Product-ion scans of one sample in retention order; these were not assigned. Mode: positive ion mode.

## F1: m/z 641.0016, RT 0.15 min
602.026 <100>.

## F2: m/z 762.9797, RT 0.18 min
140.068 <100>, 477.992 <8>, 539.998 <12>, 541.008 <6>, 602.027 <26>, 622.026 <5>, 677.964 <87>, 678.968 <8>, 695.974 <38>, 696.983 <6>, 721.956 <47>, 722.957 <10>, 739.959 <28>.

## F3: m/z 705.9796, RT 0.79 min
602.029 <9>, 622.025 <6>, 644.011 <100>, 645.010 <20>, 705.977 <23>.

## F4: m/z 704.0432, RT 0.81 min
602.023 <16>, 622.028 <4>, 644.010 <100>, 645.010 <9>, 646.027 <5>, 685.976 <4>.

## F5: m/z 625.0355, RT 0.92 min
477.989 <4>, 540.006 <12>, 622.029 <100>, 623.031 <17>.

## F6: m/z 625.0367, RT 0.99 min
477.990 <4>, 540.007 <10>, 622.029 <100>, 623.032 <17>.

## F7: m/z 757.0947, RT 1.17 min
136.074 <16>, 140.069 <16>, 622.029 <5>, 644.009 <100>, 645.013 <17>, 646.019 <5>, 677.969 <6>, 739.966 <5>.

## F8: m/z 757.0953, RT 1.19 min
136.074 <12>, 140.068 <9>, 622.039 <6>, 644.012 <100>, 645.014 <20>.

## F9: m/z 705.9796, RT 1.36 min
82.948 <4>, 602.016 <13>, 622.029 <5>, 644.009 <100>, 645.011 <14>, 685.979 <5>, 705.978 <29>.

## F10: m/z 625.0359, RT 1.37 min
477.989 <4>, 540.006 <12>, 622.029 <100>, 623.031 <17>.

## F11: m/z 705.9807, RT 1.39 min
602.022 <17>, 603.016 <6>, 622.036 <10>, 644.012 <100>, 685.964 <5>, 705.986 <28>.

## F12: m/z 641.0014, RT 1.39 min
191.028 <37>, 602.022 <100>.

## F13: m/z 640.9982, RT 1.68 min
602.020 <100>, 603.021 <39>, 622.008 <32>.

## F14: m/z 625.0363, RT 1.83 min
477.989 <4>, 540.006 <11>, 622.029 <100>, 623.032 <17>.

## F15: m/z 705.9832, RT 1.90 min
602.030 <11>, 603.025 <4>, 622.024 <5>, 644.011 <100>, 645.008 <9>, 685.975 <8>, 705.990 <22>.

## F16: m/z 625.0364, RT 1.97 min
477.989 <4>, 540.006 <11>, 622.029 <100>, 623.032 <17>.

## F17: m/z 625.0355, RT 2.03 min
477.990 <5>, 540.007 <12>, 558.016 <4>, 622.029 <100>, 623.032 <18>.

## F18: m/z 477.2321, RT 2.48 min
111.075 <6>, 151.038 <10>, 459.283 <10>, 474.201 <10>, 475.207 <17>, 477.229 <100>.

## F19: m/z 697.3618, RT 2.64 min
89.061 <3>, 133.085 <14>, 177.111 <3>, 420.162 <2>, 622.030 <4>, 694.332 <2>, 697.362 <100>.

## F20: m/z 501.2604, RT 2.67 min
84.082 <4>, 89.062 <10>, 90.063 <4>, 102.092 <7>, 111.045 <7>, 119.049 <4>, 123.118 <5>, 133.088 <7>, 140.069 <11>, 147.043 <4>, 151.096 <4>, 155.068 <5>, 159.065 <4>, 177.108 <4>, 179.070 <4>, 181.049 <5>, 189.048 <5>, 199.092 <4>, 233.074 <4>, 267.067 <4>, 286.104 <4>, 287.152 <6>, 476.241 <6>, 483.271 <4>, 498.248 <23>, 498.751 <16>, 499.273 <10>, 501.259 <100>.

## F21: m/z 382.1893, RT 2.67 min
87.043 <39>, 89.058 <68>, 115.964 <56>, 123.115 <42>, 131.001 <66>, 133.086 <44>, 139.006 <44>, 144.078 <43>, 147.045 <64>, 151.039 <38>, 153.052 <46>, 189.043 <39>, 202.105 <87>, 211.084 <44>, 233.072 <46>, 337.175 <41>, 382.191 <100>.

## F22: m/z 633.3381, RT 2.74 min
87.043 <1>, 89.060 <2>, 133.085 <3>, 137.058 <1>, 155.069 <1>, 175.097 <1>, 177.113 <1>, 261.129 <1>, 331.175 <1>, 349.182 <1>, 393.204 <1>, 437.238 <1>, 481.264 <1>, 630.328 <10>, 630.830 <7>, 631.335 <3>, 631.832 <1>, 633.337 <100>.

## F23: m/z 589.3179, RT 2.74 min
87.045 <5>, 89.061 <9>, 111.044 <4>, 126.089 <2>, 133.085 <4>, 134.089 <4>, 137.060 <4>, 151.038 <3>, 177.112 <4>, 180.103 <2>, 199.095 <2>, 221.132 <2>, 243.124 <2>, 305.155 <2>, 375.193 <2>, 455.978 <2>, 468.160 <2>, 475.994 <2>, 558.013 <5>, 559.017 <3>, 586.052 <3>, 586.297 <14>, 586.805 <8>, 587.187 <2>, 587.309 <9>, 589.309 <100>.

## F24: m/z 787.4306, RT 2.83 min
87.045 <2>, 89.060 <4>, 133.084 <8>, 137.055 <2>, 151.039 <4>, 177.109 <6>, 343.154 <4>, 383.143 <3>, 622.028 <2>, 744.415 <4>, 784.257 <2>, 784.430 <6>, 784.921 <6>, 785.410 <5>, 787.428 <100>.

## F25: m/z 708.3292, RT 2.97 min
147.043 <6>, 151.039 <30>, 396.182 <31>, 397.183 <6>, 410.197 <16>, 411.202 <4>, 467.258 <13>, 611.275 <17>, 612.275 <8>, 613.290 <100>, 614.295 <52>, 615.301 <8>, 708.328 <47>.

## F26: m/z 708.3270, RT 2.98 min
137.060 <4>, 147.045 <13>, 151.039 <55>, 152.042 <4>, 396.181 <16>, 397.182 <4>, 410.199 <21>, 467.252 <9>, 611.272 <10>, 612.282 <5>, 613.291 <100>, 614.292 <49>, 615.300 <8>, 708.324 <25>.

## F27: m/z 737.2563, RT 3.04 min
151.039 <9>, 379.115 <63>, 380.121 <14>, 381.131 <100>, 382.134 <24>, 395.109 <49>, 396.113 <12>.

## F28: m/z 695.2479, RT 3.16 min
137.060 <21>, 151.038 <100>, 152.043 <11>, 193.050 <5>, 259.094 <10>, 309.111 <9>, 471.144 <17>, 472.151 <4>, 483.181 <7>, 499.173 <4>.

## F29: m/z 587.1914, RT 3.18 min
131.049 <8>, 137.059 <20>, 147.044 <7>, 151.039 <100>, 175.040 <22>, 199.037 <9>, 231.066 <23>, 257.079 <9>, 283.096 <8>, 295.096 <7>, 297.118 <13>, 299.141 <7>, 339.086 <13>, 371.125 <7>, 389.137 <7>, 404.195 <8>, 417.131 <16>, 419.216 <7>, 445.128 <7>, 462.202 <22>, 463.140 <15>, 463.212 <15>, 464.217 <41>, 465.223 <16>, 466.230 <20>, 553.186 <7>, 558.017 <10>, 587.200 <11>.

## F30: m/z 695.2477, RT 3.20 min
137.060 <13>, 151.039 <100>, 152.043 <9>, 259.096 <12>, 277.089 <5>, 309.113 <6>.

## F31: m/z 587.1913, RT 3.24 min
89.061 <7>, 133.085 <13>, 137.060 <21>, 151.039 <100>, 152.042 <9>, 177.111 <5>, 199.040 <4>, 231.066 <14>, 257.082 <7>, 283.095 <7>, 297.113 <7>, 311.090 <9>, 321.112 <7>, 339.084 <7>, 391.118 <4>, 401.140 <6>, 417.130 <5>, 419.149 <6>, 464.217 <4>, 558.018 <11>.

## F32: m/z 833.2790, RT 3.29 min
133.085 <5>, 137.061 <8>, 151.038 <100>, 152.042 <8>, 153.055 <16>, 154.058 <5>, 259.096 <6>, 260.099 <6>, 265.086 <6>, 293.080 <6>, 299.089 <8>, 301.111 <10>, 325.107 <10>, 327.087 <6>, 339.129 <10>, 351.118 <6>, 383.096 <6>, 409.131 <6>, 429.265 <6>, 528.178 <5>, 555.170 <7>, 622.014 <9>, 663.214 <8>, 681.234 <12>, 694.241 <5>, 813.280 <6>, 815.265 <7>, 833.281 <7>.

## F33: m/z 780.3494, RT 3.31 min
147.043 <18>, 151.039 <10>, 208.098 <31>, 410.194 <5>, 482.260 <6>, 616.303 <11>, 617.306 <6>, 632.302 <5>, 633.304 <4>, 634.248 <5>, 634.312 <100>, 635.314 <43>, 636.320 <13>, 777.285 <5>, 780.356 <4>.

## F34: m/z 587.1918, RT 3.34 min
151.039 <100>, 152.041 <10>, 195.080 <5>, 255.102 <25>, 256.105 <5>, 283.096 <34>, 284.100 <7>, 407.149 <19>, 408.154 <4>, 584.159 <6>.

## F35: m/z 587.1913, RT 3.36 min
151.039 <100>, 152.043 <11>, 255.102 <16>, 283.097 <21>, 284.100 <4>, 407.150 <9>.

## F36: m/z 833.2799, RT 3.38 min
137.058 <5>, 151.039 <100>, 152.042 <6>, 153.055 <11>, 259.097 <7>, 325.112 <5>, 681.232 <21>, 682.237 <12>.

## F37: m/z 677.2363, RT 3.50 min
137.059 <20>, 138.061 <5>, 151.040 <100>, 152.041 <7>, 163.072 <6>, 191.070 <4>, 259.098 <9>, 277.085 <6>, 297.113 <6>, 298.116 <5>, 307.104 <4>, 315.096 <7>, 321.114 <8>, 323.122 <6>, 335.131 <5>, 337.138 <4>, 347.127 <6>, 351.124 <6>, 355.146 <5>, 359.129 <9>, 365.134 <5>, 373.149 <5>, 427.119 <8>, 523.172 <6>, 622.029 <28>, 623.031 <4>, 677.228 <5>.

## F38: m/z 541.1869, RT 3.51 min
137.059 <15>, 140.069 <7>, 147.036 <6>, 148.002 <29>, 151.038 <86>, 151.077 <6>, 152.042 <7>, 191.070 <22>, 203.109 <9>, 317.116 <12>, 321.121 <6>, 322.116 <8>, 335.127 <7>, 357.108 <7>, 376.116 <7>, 385.110 <11>, 393.122 <6>, 395.252 <20>, 413.264 <12>, 414.269 <10>, 417.135 <9>, 484.247 <32>, 503.252 <8>, 520.267 <6>, 538.282 <6>, 539.169 <100>, 539.289 <7>, 541.189 <7>.

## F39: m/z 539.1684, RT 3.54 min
137.059 <20>, 151.039 <100>, 163.075 <5>, 175.075 <10>, 187.076 <7>, 189.092 <6>, 191.071 <37>, 192.075 <5>, 201.093 <6>, 307.094 <5>, 315.103 <5>, 317.120 <18>, 318.119 <9>, 321.113 <21>, 333.111 <19>, 335.128 <12>, 336.129 <5>, 347.127 <11>, 349.143 <12>, 359.126 <8>, 390.136 <6>, 447.241 <13>, 465.251 <9>, 539.166 <30>.

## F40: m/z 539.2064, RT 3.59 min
137.060 <83>, 151.039 <100>, 163.075 <10>, 175.075 <40>, 187.075 <17>, 189.091 <6>, 191.071 <63>, 192.073 <9>, 201.092 <14>, 291.101 <7>, 303.103 <11>, 307.096 <16>, 313.085 <11>, 315.103 <9>, 317.117 <42>, 318.122 <11>, 321.112 <48>, 322.116 <11>, 333.112 <28>, 334.117 <8>, 335.128 <31>, 336.128 <7>, 345.112 <9>, 347.128 <37>, 348.132 <11>, 349.143 <27>, 359.128 <18>, 521.195 <8>.

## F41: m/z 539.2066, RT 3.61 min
137.060 <77>, 138.064 <7>, 151.039 <100>, 163.075 <9>, 175.075 <30>, 187.075 <12>, 191.071 <60>, 192.074 <9>, 201.091 <13>, 213.092 <6>, 291.102 <7>, 303.101 <13>, 307.097 <20>, 308.102 <6>, 313.086 <8>, 315.103 <10>, 317.119 <34>, 318.122 <10>, 321.112 <43>, 322.115 <12>, 333.113 <34>, 334.115 <9>, 335.127 <23>, 336.132 <6>, 347.127 <29>, 348.133 <9>, 349.143 <22>, 359.127 <21>.

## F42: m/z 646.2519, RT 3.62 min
137.060 <18>, 175.075 <7>, 187.075 <14>, 201.091 <16>, 265.086 <6>, 297.113 <100>, 298.116 <19>, 299.126 <6>, 303.102 <6>, 307.096 <4>, 317.117 <6>, 321.112 <13>, 333.112 <13>, 335.129 <19>, 336.133 <4>, 347.128 <6>, 349.144 <4>, 521.196 <7>.

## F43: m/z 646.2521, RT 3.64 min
137.060 <19>, 175.075 <6>, 187.075 <15>, 201.091 <18>, 265.087 <5>, 297.112 <100>, 298.115 <20>, 299.126 <7>, 303.102 <5>, 307.096 <5>, 309.112 <5>, 317.117 <4>, 321.112 <13>, 333.113 <11>, 335.128 <19>, 336.131 <4>, 347.129 <9>, 349.144 <4>, 507.180 <4>, 521.195 <6>.

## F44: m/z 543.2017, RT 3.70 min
137.061 <19>, 138.062 <6>, 151.039 <100>, 175.077 <9>, 185.131 <6>, 188.079 <5>, 191.070 <16>, 192.074 <10>, 199.150 <5>, 236.989 <6>, 277.001 <16>, 279.000 <23>, 280.996 <8>, 301.000 <7>, 317.121 <6>, 318.121 <13>, 321.110 <7>, 322.116 <9>, 323.124 <5>, 334.118 <7>, 335.128 <7>, 336.134 <7>, 348.131 <9>, 349.145 <6>, 350.147 <8>, 359.128 <6>, 417.135 <17>, 541.181 <14>.

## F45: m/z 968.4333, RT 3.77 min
147.042 <6>, 396.181 <17>, 465.236 <7>, 613.292 <4>, 820.382 <9>, 821.382 <4>, 822.397 <100>, 823.400 <51>, 824.405 <14>, 825.401 <4>, 968.434 <19>.

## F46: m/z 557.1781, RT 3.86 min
137.060 <10>, 151.040 <12>, 165.057 <3>, 167.079 <3>, 171.139 <33>, 172.137 <3>, 277.089 <3>, 313.113 <5>, 321.119 <3>, 377.136 <3>, 452.067 <3>, 483.184 <4>, 523.289 <4>, 557.178 <100>.

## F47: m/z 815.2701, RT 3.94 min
151.039 <100>, 152.043 <10>, 153.055 <58>, 154.061 <7>, 259.099 <10>, 301.109 <11>, 307.096 <7>, 311.092 <11>, 327.086 <30>, 339.120 <6>, 351.123 <6>, 363.133 <6>, 451.134 <7>, 459.139 <7>, 497.157 <43>, 498.160 <13>, 499.170 <9>, 510.158 <7>, 525.163 <6>, 539.166 <13>, 595.345 <6>, 660.200 <6>, 662.210 <25>, 663.224 <8>, 664.223 <9>, 665.235 <6>, 693.209 <6>, 815.263 <6>.

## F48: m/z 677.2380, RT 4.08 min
137.060 <41>, 151.039 <100>, 152.044 <11>, 199.075 <6>, 259.096 <8>, 265.086 <14>, 293.080 <39>, 294.086 <10>, 297.113 <9>, 319.097 <26>, 320.102 <15>, 323.129 <17>, 325.107 <68>, 326.112 <13>, 327.119 <9>, 335.125 <6>, 351.124 <27>, 352.128 <7>, 363.122 <6>, 364.131 <6>, 375.124 <7>, 389.134 <8>, 417.138 <7>, 437.195 <9>, 499.178 <9>, 526.200 <41>, 527.197 <9>, 677.237 <33>.

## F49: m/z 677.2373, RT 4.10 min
137.059 <38>, 151.039 <100>, 152.041 <9>, 163.076 <6>, 175.076 <7>, 199.077 <7>, 265.085 <10>, 293.081 <44>, 294.085 <12>, 297.111 <13>, 319.097 <27>, 323.125 <12>, 325.108 <70>, 326.110 <16>, 335.126 <6>, 337.144 <28>, 338.150 <6>, 351.124 <22>, 363.123 <10>, 364.133 <14>, 375.123 <8>, 417.134 <7>, 437.190 <7>, 471.146 <7>, 499.179 <8>, 526.196 <29>, 527.203 <16>, 677.237 <36>.

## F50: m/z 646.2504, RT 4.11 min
137.060 <39>, 175.075 <16>, 187.075 <45>, 201.091 <52>, 202.095 <7>, 265.088 <9>, 277.085 <6>, 291.102 <11>, 297.113 <100>, 298.116 <16>, 299.126 <12>, 303.102 <13>, 307.098 <12>, 309.113 <9>, 317.119 <8>, 321.113 <22>, 323.127 <9>, 333.111 <31>, 334.116 <8>, 335.129 <33>, 345.113 <8>, 347.130 <19>, 349.142 <9>, 469.168 <6>, 489.169 <7>, 495.178 <7>, 521.199 <18>, 522.200 <6>.

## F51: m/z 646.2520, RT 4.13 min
137.060 <32>, 175.075 <20>, 187.075 <41>, 201.091 <50>, 202.097 <7>, 265.087 <9>, 277.086 <9>, 291.105 <10>, 297.112 <100>, 298.114 <20>, 299.123 <12>, 303.100 <11>, 307.095 <13>, 309.111 <10>, 317.116 <13>, 318.123 <7>, 321.113 <33>, 333.113 <33>, 334.117 <7>, 335.129 <47>, 336.132 <13>, 347.128 <29>, 349.143 <9>, 469.169 <11>, 489.169 <7>, 521.194 <17>, 522.202 <7>, 644.008 <10>.
